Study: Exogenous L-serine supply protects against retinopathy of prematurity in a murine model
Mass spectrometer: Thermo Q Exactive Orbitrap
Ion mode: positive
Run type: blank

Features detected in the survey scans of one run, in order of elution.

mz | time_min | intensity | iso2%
114.0693 | 9.85 | 5.5e3 | -
144.9508 | 9.88 | 3.8e4 | -
146.9483 | 9.88 | 1.8e4 | -
98.0781 | 9.88 | 8.2e3 | -
136.0755 | 9.90 | 2.6e4 | -
130.0674 | 9.90 | 1.9e4 | -
165.0543 | 9.90 | 1.3e4 | -
127.0759 | 9.90 | 1.1e4 | -
191.1044 | 9.90 | 1.0e4 | -
294.8762 | 9.90 | 5.6e3 | -
145.0138 | 9.92 | 4.0e4 | -
174.0844 | 9.92 | 3.3e4 | -
123.0441 | 9.92 | 9.4e3 | -
95.0495 | 9.92 | 6.6e3 | -
158.1648 | 9.92 | 6.4e3 | -
252.9964 | 9.92 | 6.4e3 | -
118.0652 | 9.95 | 2.2e4 | -
148.0965 | 9.95 | 1.7e4 | -
175.0573 | 9.95 | 1.1e4 | -
244.1900 | 9.95 | 7.0e3 | -
87.0558 | 9.95 | 6.8e3 | -
323.1626 | 9.97 | 6.7e3 | -
243.1081 | 9.97 | 6.7e3 | -
84.6724 | 9.97 | 6.1e3 | -
391.2834 | 9.97 | 5.9e3 | -
179.0633 | 9.99 | 7.4e3 | -
123.0804 | 9.99 | 6.1e3 | -
225.0414 | 9.99 | 6.0e3 | -
96.0115 | 9.99 | 5.6e3 | -
416.3722 | 10.01 | 7.7e3 | -
225.0938 | 10.01 | 7.6e3 | -
134.0810 | 10.01 | 6.7e3 | -
162.1120 | 10.01 | 6.5e3 | -
203.1020 | 10.01 | 5.6e3 | -
387.1360 | 10.01 | 5.5e3 | -
236.1486 | 10.04 | 4.4e4 | -
173.0917 | 10.04 | 1.1e4 | -
111.0806 | 10.04 | 6.7e3 | -
73.0654 | 10.04 | 5.6e3 | -
227.1132 | 10.08 | 1.2e4 | -
382.8758 | 10.08 | 8.5e3 | -
222.1119 | 10.08 | 6.4e3 | -
187.1435 | 10.08 | 5.9e3 | -
89.0350 | 10.11 | 2.4e4 | -
185.1643 | 10.11 | 7.4e3 | -
216.0348 | 10.11 | 6.6e3 | -
137.0456 | 10.11 | 6.2e3 | -
229.1540 | 10.13 | 2.8e4 | -
178.1069 | 10.13 | 2.6e4 | -
122.0564 | 10.13 | 1.1e4 | -
78.3580 | 10.13 | 6.5e3 | -
69.8930 | 10.13 | 5.9e3 | -
258.9749 | 10.13 | 5.8e3 | -
370.0514 | 10.15 | 2.4e4 | -
142.0861 | 10.15 | 6.6e3 | -
146.1536 | 10.15 | 5.6e3 | -
426.0464 | 10.20 | 1.3e4 | -
121.1012 | 10.22 | 6.2e3 | -
72.0450 | 10.24 | 6.3e3 | -
240.9175 | 10.24 | 5.8e3 | -
160.1076 | 10.27 | 1.0e4 | -
179.9774 | 10.27 | 7.6e3 | -
219.0469 | 10.29 | 2.0e4 | -
285.1468 | 10.29 | 6.4e3 | -
153.0906 | 10.29 | 5.9e3 | -
143.0814 | 10.29 | 5.6e3 | -
213.0726 | 10.31 | 7.9e3 | -
273.0600 | 10.31 | 5.8e3 | -
174.0382 | 10.31 | 5.7e3 | -
221.8242 | 10.31 | 5.6e3 | -
145.0131 | 10.34 | 3.8e4 | -
192.0319 | 10.34 | 1.2e4 | -
264.0365 | 10.34 | 7.9e3 | -
316.2838 | 10.34 | 6.3e3 | -
447.3462 | 10.34 | 5.9e3 | -
114.1120 | 10.34 | 5.7e3 | -
125.0960 | 10.34 | 5.5e3 | -
240.0040 | 10.36 | 7.6e3 | -
146.0267 | 10.36 | 6.2e3 | -
141.0507 | 10.36 | 5.6e3 | -
231.0465 | 10.38 | 1.9e4 | -
532.4383 | 10.38 | 6.3e3 | -
195.0871 | 10.38 | 5.9e3 | -
279.0109 | 10.41 | 9.8e3 | -
210.1959 | 10.41 | 9.0e3 | -
385.1279 | 10.41 | 8.0e3 | -
110.0603 | 10.41 | 6.5e3 | -
93.0451 | 10.41 | 5.9e3 | -
144.0651 | 10.41 | 5.7e3 | -
167.0252 | 10.41 | 5.7e3 | -
107.0857 | 10.43 | 7.1e3 | -
96.0115 | 10.43 | 6.9e3 | -
416.3725 | 10.43 | 5.7e3 | -
84.6728 | 10.45 | 6.8e3 | -
177.0573 | 10.45 | 6.7e3 | -
115.0867 | 10.45 | 6.4e3 | -
212.1638 | 10.45 | 6.1e3 | -
145.0141 | 10.48 | 3.4e4 | -
144.9509 | 10.48 | 3.1e4 | -
146.9484 | 10.48 | 1.4e4 | -
